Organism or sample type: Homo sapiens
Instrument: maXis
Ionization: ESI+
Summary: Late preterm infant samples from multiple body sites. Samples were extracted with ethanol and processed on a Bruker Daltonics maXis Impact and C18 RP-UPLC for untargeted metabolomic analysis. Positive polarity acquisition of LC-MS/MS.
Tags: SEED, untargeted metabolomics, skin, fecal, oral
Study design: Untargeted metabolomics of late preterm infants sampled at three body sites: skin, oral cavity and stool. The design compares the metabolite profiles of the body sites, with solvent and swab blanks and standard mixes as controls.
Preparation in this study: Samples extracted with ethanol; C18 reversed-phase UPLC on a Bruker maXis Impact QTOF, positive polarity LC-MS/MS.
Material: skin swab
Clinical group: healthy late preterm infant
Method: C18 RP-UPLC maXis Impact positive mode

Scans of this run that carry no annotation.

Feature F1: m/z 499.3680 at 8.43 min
major (over 50%): 499.3715. moderate (15 to 50%): 497.3860. minor (up to 15%): 497.3409, 497.2863.

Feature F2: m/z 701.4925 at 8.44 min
major (over 50%): 701.4927. minor (up to 15%): 365.1428, 699.4795, 310.2889, 309.2856, 337.1116, 311.2927, 698.5272, 699.4106, 659.3081.

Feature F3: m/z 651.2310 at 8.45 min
major (over 50%): 337.1105. moderate (15 to 50%): 338.1123, 309.2835. minor (up to 15%): 649.4463, 310.2885, 339.1133, 648.4314, 649.3896, 647.4920.

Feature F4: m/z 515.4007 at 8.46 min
major (over 50%): 515.3987. minor (up to 15%): 513.3566, 477.3395, 137.0550.

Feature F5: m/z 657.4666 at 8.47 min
major (over 50%): 657.4639. minor (up to 15%): 655.4493, 611.4156, 654.4438, 227.1308, 309.2795.

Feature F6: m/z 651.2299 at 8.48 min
major (over 50%): 337.1094. moderate (15 to 50%): 338.1133. minor (up to 15%): 309.2844, 310.2885, 649.4357, 648.4777, 339.1147, 648.4384.

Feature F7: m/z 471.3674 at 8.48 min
major (over 50%): 471.3740. moderate (15 to 50%): 469.3692. minor (up to 15%): 363.1774, 469.4543, 251.0519, 123.1189, 307.1134, 468.4552, 409.3245, 368.3535, 469.2971.

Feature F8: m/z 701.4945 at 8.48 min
major (over 50%): 701.4932. minor (up to 15%): 365.1408, 699.4709, 337.1095, 698.4552, 177.1144, 149.0596.

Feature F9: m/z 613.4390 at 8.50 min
major (over 50%): 613.4377. moderate (15 to 50%): 611.4163. minor (up to 15%): 611.9138, 317.1765, 427.3635, 610.3517, 318.1818, 310.2834, 337.1140, 459.2862.

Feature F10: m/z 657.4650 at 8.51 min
major (over 50%): 657.4637. minor (up to 15%): 655.4463, 227.1246, 338.0884.

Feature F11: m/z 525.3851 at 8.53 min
major (over 50%): 525.3834. minor (up to 15%): 523.3653, 211.0978, 522.6028, 313.2820.

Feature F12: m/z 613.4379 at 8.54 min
major (over 50%): 613.4383. moderate (15 to 50%): 611.4172, 611.9149. minor (up to 15%): 317.1767, 611.4817, 427.3661, 610.4019.

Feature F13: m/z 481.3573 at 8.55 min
major (over 50%): 481.3590. minor (up to 15%): 478.3474, 479.3466, 125.0975.

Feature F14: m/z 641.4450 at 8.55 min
major (over 50%): 641.4448. minor (up to 15%): 325.2068, 337.1106, 639.4619, 639.4136, 305.1619, 326.2085, 638.4288, 233.1791, 175.1335, 639.9091, 447.3047, 331.2164, 325.1613.

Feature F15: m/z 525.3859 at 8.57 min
major (over 50%): 525.3836. moderate (15 to 50%): 523.3666. minor (up to 15%): 522.3689, 522.5988.

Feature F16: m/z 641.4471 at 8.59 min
major (over 50%): 641.4449. minor (up to 15%): 325.2038, 337.1100, 639.4200, 305.1574, 117.0919, 338.1164, 326.2053, 175.1325, 303.1444, 389.2568, 157.1028, 638.4238.

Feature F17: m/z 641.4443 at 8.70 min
major (over 50%): 641.4438. moderate (15 to 50%): 337.1074, 325.2047. minor (up to 15%): 639.4529, 305.1606, 326.2020, 639.3942, 639.9336, 639.8922, 639.3424, 338.1154, 408.3500, 638.4227.

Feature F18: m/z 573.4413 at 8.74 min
major (over 50%): 573.4422. minor (up to 15%): 337.1082, 571.4312, 261.1175, 365.1437, 411.3656, 570.4203, 237.0093.

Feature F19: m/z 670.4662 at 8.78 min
major (over 50%): 670.4630. minor (up to 15%): 667.5255, 325.2030, 667.4222, 365.1397, 668.5263, 668.4522, 117.0925, 621.4265, 668.3881, 505.3427, 366.1450, 389.2593, 667.8966, 667.9667, 447.2878.

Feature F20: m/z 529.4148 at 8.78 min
major (over 50%): 529.4138. minor (up to 15%): 527.3905, 189.0892.

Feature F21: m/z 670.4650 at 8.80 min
major (over 50%): 670.4650. minor (up to 15%): 667.5153, 667.4388, 668.5208, 365.1437, 407.2133, 325.2066, 117.0942, 668.4167, 621.4304, 668.4604, 667.9580, 661.4616, 313.1986, 505.3407, 175.1358, 186.1277, 668.7181, 99.0860.

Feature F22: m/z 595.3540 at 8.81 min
major (over 50%): 595.3546. moderate (15 to 50%): 593.3394. minor (up to 15%): 537.2704, 539.2882, 593.3960, 465.2166, 540.2939, 135.1211, 199.1321, 261.1410.

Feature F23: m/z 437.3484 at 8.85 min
major (over 50%): 437.3489. minor (up to 15%): 419.3415, 187.1494, 435.3325, 149.0941, 107.0890, 401.3234, 133.1042, 285.2199, 227.1100, 109.1059, 177.1646, 123.1174, 205.1577, 243.2152, 421.3467, 259.2077.

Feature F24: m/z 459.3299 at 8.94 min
major (over 50%): 459.3291. minor (up to 15%): 439.3638, 411.3683, 440.3663, 243.2118, 457.3190, 137.1352, 412.3687, 175.1505, 221.1570, 147.1201, 301.2223, 121.1005, 123.1207, 393.3554, 133.1029, 109.1024, 151.1452, 421.3501, 245.2315, 193.1224, 456.3724, 283.2458, 153.0954.

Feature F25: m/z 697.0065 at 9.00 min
major (over 50%): 695.4689, 693.4617, 505.3348, 117.0937. moderate (15 to 50%): 679.4697, 694.4590, 389.2516, 175.1342, 233.1752, 447.3028, 621.4250, 459.3221, 563.3610, 157.1010, 545.3763.

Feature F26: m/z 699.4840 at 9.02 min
major (over 50%): 699.4847. minor (up to 15%): 175.1354, 117.0931, 447.2977, 349.1923, 389.2554, 505.3419, 696.4607, 186.1241, 697.4815, 621.4280, 563.3834, 244.1633, 151.1122, 157.1275, 506.3374, 233.1788, 384.3355, 401.2349, 371.2430, 696.5557.

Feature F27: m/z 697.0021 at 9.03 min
major (over 50%): 693.4670, 694.4611. moderate (15 to 50%): 695.4694, 117.0923, 389.2569, 505.3555, 115.0772, 186.1287, 680.6571, 447.3073, 679.4712, 437.2232, 563.3769. minor (up to 15%): 390.2647, 99.0833, 384.3297, 255.1617, 506.3581, 429.2794, 313.2039.

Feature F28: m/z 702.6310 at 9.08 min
major (over 50%): 699.4852, 699.9869, 384.3306. moderate (15 to 50%): 401.3589, 700.4869, 665.6044, 385.3337, 700.9914, 698.9806. minor (up to 15%): 365.1389, 666.6117, 402.3661, 355.3061, 667.6127, 131.0875, 384.2774, 367.2982, 386.3466, 105.0713, 173.1348, 356.3099, 403.3633, 321.0653, 361.1784, 349.1959, 175.1342.

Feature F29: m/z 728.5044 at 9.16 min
major (over 50%): 728.5065. minor (up to 15%): 725.5001, 724.9716, 726.1757, 725.8364, 117.0927, 726.5021, 505.3425, 447.3043, 726.5668, 563.3829, 157.1048, 726.8423, 233.1726, 621.4280, 506.3441, 725.9766, 679.4872, 175.1330.

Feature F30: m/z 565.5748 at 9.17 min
major (over 50%): 282.2823, 310.3138. moderate (15 to 50%): 283.2854, 327.3399, 309.3336, 281.3004, 299.3075. minor (up to 15%): 565.5700, 311.3192, 563.4080, 328.3447.
